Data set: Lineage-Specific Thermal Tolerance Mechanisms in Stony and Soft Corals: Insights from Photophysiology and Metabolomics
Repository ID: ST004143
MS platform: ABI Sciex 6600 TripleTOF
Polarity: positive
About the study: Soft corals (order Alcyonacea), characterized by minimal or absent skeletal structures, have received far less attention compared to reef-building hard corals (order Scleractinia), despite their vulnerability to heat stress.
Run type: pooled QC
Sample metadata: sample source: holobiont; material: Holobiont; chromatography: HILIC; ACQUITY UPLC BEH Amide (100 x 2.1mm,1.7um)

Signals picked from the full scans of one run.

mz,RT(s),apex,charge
142.939,408,5.0e6,-
404.820,408,2.1e6,-
480.792,408,1.8e6,-
401.869,408,1.7e6,-
297.185,408,1.4e6,-
218.975,408,1.4e6,-
376.820,408,1.4e6,-
188.093,408,1.3e6,-
518.751,408,1.1e6,-
281.920,408,1.0e6,-
297.897,408,9.9e5,-
644.707,408,9.8e5,-
202.997,408,2.2e6,-
426.802,408,1.9e6,-
241.129,408,1.3e6,-
445.833,408,9.8e5,-
284.870,409,1.1e7,-
546.752,409,3.7e6,-
568.734,409,1.3e6,-
540.734,409,1.3e6,-
524.772,410,3.5e6,-
764.663,410,2.4e6,-
808.627,410,1.7e6,-
321.913,410,1.1e6,-
830.607,410,1.0e6,-
514.859,410,9.6e5,-
303.902,410,3.6e6,1
502.788,410,2.9e6,-
786.647,410,2.2e6,-
497.832,410,1.7e6,-
319.880,410,1.5e6,-
259.937,410,1.3e6,-
565.783,410,1.2e6,-
759.711,410,1.2e6,-
344.929,410,1.1e6,-
1026.543,410,1.1e6,-
209.048,411,8.8e6,1
236.113,411,4.3e6,-
147.085,411,2.3e6,-
325.884,412,2.1e6,-
176.093,412,1.7e6,-
453.122,412,1.0e6,-
306.852,412,3.3e6,-
328.834,414,1.4e6,-
491.224,414,2.8e6,1
388.843,414,1.0e6,-
295.129,415,4.8e6,1
126.078,416,9.7e6,-
264.090,416,2.8e6,-
165.058,417,2.6e6,-
112.062,420,4.8e6,-
124.024,420,3.1e6,-
104.107,420,5.6e6,-
151.035,420,1.6e6,-
439.142,422,1.4e7,1
665.267,422,2.6e6,-
455.117,422,1.2e6,-
184.058,422,1.1e6,-
423.138,422,1.1e6,-
128.954,425,2.2e6,-
182.079,426,5.1e6,1
123.055,426,1.7e6,-
192.119,433,3.5e6,-
329.007,435,2.1e6,-
344.984,435,1.2e6,-
126.078,436,9.6e6,-
112.062,436,4.9e6,-
414.198,438,1.5e6,-
146.081,441,1.4e7,-
384.177,441,2.6e6,-
423.138,441,1.4e6,-
112.062,442,4.7e6,-
126.078,446,9.7e6,-
112.062,446,4.8e6,-
116.046,447,1.3e6,-
146.081,448,1.2e7,-
384.177,452,1.8e6,-
247.096,452,1.3e6,2
433.182,452,1.1e6,-
146.081,455,1.2e7,-
112.062,455,4.8e6,-
126.078,457,9.7e6,-
83.061,457,7.5e6,-
247.004,457,2.7e6,1
262.982,458,1.8e6,-
384.177,459,2.0e6,-
433.182,459,9.7e5,-
126.078,465,9.3e6,-
151.035,465,1.6e6,-
126.078,476,9.5e6,-
112.062,476,4.6e6,-
140.002,479,6.3e6,-
404.993,480,1.3e6,-
131.129,481,2.9e6,-
181.028,481,2.8e6,-
146.165,481,1.6e6,-
322.990,481,1.3e6,-
126.078,482,9.4e6,-
112.062,483,4.5e6,-
165.051,483,9.0e6,1
158.165,485,1.3e6,-
146.081,487,1.1e7,-
112.062,489,4.2e6,-
112.062,495,4.2e6,-
126.078,497,9.3e6,-
194.118,498,1.2e6,-
442.747,501,1.2e6,2
124.024,509,4.2e6,-
146.081,511,8.3e6,-
112.062,512,4.1e6,-
203.150,513,2.1e6,-
98.975,513,1.6e6,-
126.078,518,9.1e6,-
167.049,518,1.4e6,-
371.265,519,1.7e6,1
221.655,521,9.7e5,2
112.062,521,4.2e6,-
189.160,523,5.2e6,1
126.078,525,8.9e6,-
142.035,526,4.8e6,-
170.092,528,1.6e6,-
101.035,530,1.6e6,-
175.119,531,1.1e6,-
112.062,532,4.3e6,1
321.913,533,2.5e6,1
373.244,533,2.3e6,1
126.077,535,9.2e6,-
112.062,539,4.2e6,-
126.077,539,9.2e6,-
144.982,546,2.0e6,-
112.062,547,4.3e6,-
126.077,549,9.3e6,-
112.062,550,4.1e6,-
126.078,551,9.4e6,-
112.062,555,4.1e6,-
126.077,557,9.1e6,-
277.110,561,6.8e6,1
171.066,561,2.5e6,2
179.074,561,6.2e6,1
99.044,561,4.3e6,1
117.055,561,2.2e6,-
139.059,561,1.0e6,-
126.077,563,9.5e6,-
112.062,567,4.2e6,-
122.081,572,1.3e6,-
126.078,574,1.0e7,-
162.112,574,4.3e6,1
104.107,574,3.6e6,-
146.118,574,3.2e6,1
174.124,574,2.7e6,-
144.102,574,2.6e6,-
202.107,574,1.8e6,-
132.102,574,1.4e6,-
176.128,574,1.2e6,-
182.079,574,1.2e6,-
183.062,574,1.3e6,-
158.012,575,1.3e6,-
140.002,578,6.1e6,-
112.062,580,4.4e6,-
116.046,580,1.4e6,-
118.086,582,7.1e6,-
132.077,583,2.1e6,-
112.062,588,4.5e6,-
83.060,591,7.1e6,-
128.954,593,1.6e6,-
83.061,594,8.2e6,-
297.185,598,2.8e6,-
679.283,598,2.4e6,1
540.219,598,1.8e6,-
384.176,598,1.6e6,1
666.270,598,1.4e6,-
415.171,598,1.1e6,-
433.182,598,1.1e6,-
315.195,598,1.1e6,-
299.200,598,1.0e6,-
549.219,598,1.0e6,-
126.078,600,1.1e7,-
144.102,602,1.0e6,-
112.062,603,5.4e6,-
665.267,603,3.3e6,1
679.282,603,2.1e6,-
297.185,603,1.9e6,-
112.062,609,6.0e6,-
112.062,612,5.8e6,1
104.107,612,1.3e6,-
151.035,613,2.9e6,-
128.954,616,1.7e6,-
126.078,616,1.5e7,-
125.082,616,1.4e7,-
111.067,618,1.1e7,-
125.082,619,1.5e7,-
112.062,622,6.5e6,-
112.062,629,6.1e6,-
96.056,632,1.4e7,-
95.061,639,1.2e7,-
112.062,643,6.4e6,-
140.986,651,1.0e6,-
112.062,665,6.4e6,-
112.062,674,6.4e6,-
96.056,702,1.3e7,-
